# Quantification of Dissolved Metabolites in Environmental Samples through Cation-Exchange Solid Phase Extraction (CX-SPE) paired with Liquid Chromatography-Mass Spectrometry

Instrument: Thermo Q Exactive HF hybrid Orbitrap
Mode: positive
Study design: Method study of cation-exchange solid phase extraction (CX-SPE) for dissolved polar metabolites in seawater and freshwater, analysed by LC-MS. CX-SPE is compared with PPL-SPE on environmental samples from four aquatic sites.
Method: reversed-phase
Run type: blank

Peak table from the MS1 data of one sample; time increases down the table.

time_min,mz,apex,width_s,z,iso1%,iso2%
4.84,227.983,9.3e4,186,-,-,-
4.86,107.086,1.8e5,17,-,-,-
4.86,190.050,3.2e5,4,1,9,-
4.86,157.122,9.1e4,5,-,-,-
4.87,102.041,6.9e4,32,-,-,-
4.87,187.050,5.3e4,6,-,-,-
4.87,152.059,8.1e4,3,-,-,-
4.88,183.115,1.6e5,3,-,-,-
4.88,307.088,1.1e5,4,-,-,-
4.89,140.050,1.0e5,2,-,-,-
4.89,140.049,6.1e4,4,-,-,-
4.89,203.084,6.0e4,3,-,-,-
4.89,285.125,5.3e4,3,-,-,-
4.89,236.165,5.2e4,7,-,-,-
4.89,301.102,3.6e5,4,1,12,-
4.89,200.076,3.2e5,3,2,28,-
4.89,220.589,3.2e5,3,2,32,-
4.89,440.171,3.1e5,3,1,43,-
4.89,399.144,2.5e5,3,1,37,-
4.89,148.552,2.1e5,3,-,-,-
4.89,483.097,1.8e5,4,1,40,-
4.89,137.112,1.6e5,4,-,-,-
4.89,266.061,1.5e5,4,-,-,-
4.89,300.096,1.1e5,4,-,-,-
4.89,283.065,1.0e5,4,-,-,-
4.89,152.098,9.4e4,3,-,-,-
4.89,260.076,9.2e4,3,-,-,-
4.89,579.239,9.0e4,3,-,-,-
4.89,226.160,8.7e4,5,-,-,-
4.89,292.092,7.6e4,4,-,-,-
4.89,175.117,6.8e4,5,-,-,-
4.89,278.086,5.7e4,3,-,-,-
4.89,580.244,5.6e4,2,-,-,-
4.90,237.083,3.3e5,3,2,29,-
4.90,130.541,2.0e5,3,-,-,-
4.90,342.129,1.7e5,4,-,-,-
4.90,132.078,1.6e5,4,-,-,-
4.90,618.191,7.7e4,3,-,-,-
4.90,222.975,7.5e4,6,-,-,-
4.90,333.119,7.3e4,4,-,-,-
4.90,121.083,6.5e4,4,-,-,-
4.90,462.153,6.2e4,3,-,-,-
4.90,136.104,5.5e4,3,-,-,-
4.91,172.146,2.3e5,4,-,-,-
4.91,163.579,2.2e5,4,2,20,-
4.91,143.066,1.6e5,4,-,-,-
4.91,317.075,1.6e5,4,-,-,-
4.91,390.034,1.2e5,5,-,-,-
4.91,234.158,1.1e5,5,-,-,-
4.91,152.071,1.1e5,4,-,-,-
4.91,617.186,1.1e5,3,-,-,-
4.91,153.051,9.3e4,3,-,-,-
4.91,173.564,8.0e4,3,-,-,-
4.91,152.057,7.8e4,2,-,-,-
4.91,264.048,7.2e4,4,-,-,-
4.91,445.150,7.1e4,3,-,-,-
4.91,281.027,6.7e4,3,-,-,-
4.91,310.103,5.3e4,3,-,-,-
4.91,213.544,5.2e4,5,-,-,-
4.91,150.552,3.1e5,4,1,18,-
4.91,296.052,2.4e5,4,-,-,-
4.91,123.097,1.1e5,4,-,-,-
4.91,159.041,1.0e5,3,-,-,-
4.91,298.049,9.3e4,5,-,-,-
4.91,564.360,7.9e4,13,-,-,-
4.91,380.005,6.9e4,6,-,-,-
4.91,257.596,6.4e4,3,-,-,-
4.91,183.989,6.4e4,9,-,-,-
4.91,216.207,6.0e4,4,-,-,-
4.91,166.592,5.7e4,5,-,-,-
4.91,478.137,5.5e4,4,-,-,-
4.91,220.086,5.2e4,2,-,-,-
4.91,199.573,5.1e4,3,-,-,-
4.92,177.055,1.2e5,10,-,-,-
4.92,191.034,8.8e4,3,-,-,-
4.92,179.090,8.4e4,4,-,-,-
4.92,222.976,8.1e4,10,-,-,-
4.92,160.562,7.8e4,3,-,-,-
4.92,159.557,5.4e4,2,-,-,-
4.92,196.550,5.4e4,10,-,-,-
4.92,318.034,5.3e4,5,-,-,-
4.92,150.085,1.1e5,5,-,-,-
4.92,305.075,7.4e4,3,-,-,-
4.92,328.063,6.5e4,5,-,-,-
4.93,127.112,5.2e4,4,-,-,-
4.93,326.085,7.3e4,2,-,-,-
4.94,250.051,1.6e5,4,-,-,-
4.94,274.201,9.3e4,2,-,-,-
4.94,141.107,6.0e4,4,-,-,-
4.94,245.096,5.9e4,4,-,-,-
4.94,273.127,2.8e5,4,1,15,-
4.94,256.191,5.7e4,3,-,-,-
4.95,153.091,9.3e4,7,-,-,-
4.95,174.538,7.3e4,4,-,-,-
4.96,184.133,3.4e5,4,1,10,-
4.96,133.065,1.3e5,4,-,-,-
4.96,188.165,9.5e4,3,-,-,-
4.98,102.533,2.7e5,14,-,-,-
4.98,149.060,1.5e5,4,-,-,-
4.99,216.066,9.3e4,3,-,-,-
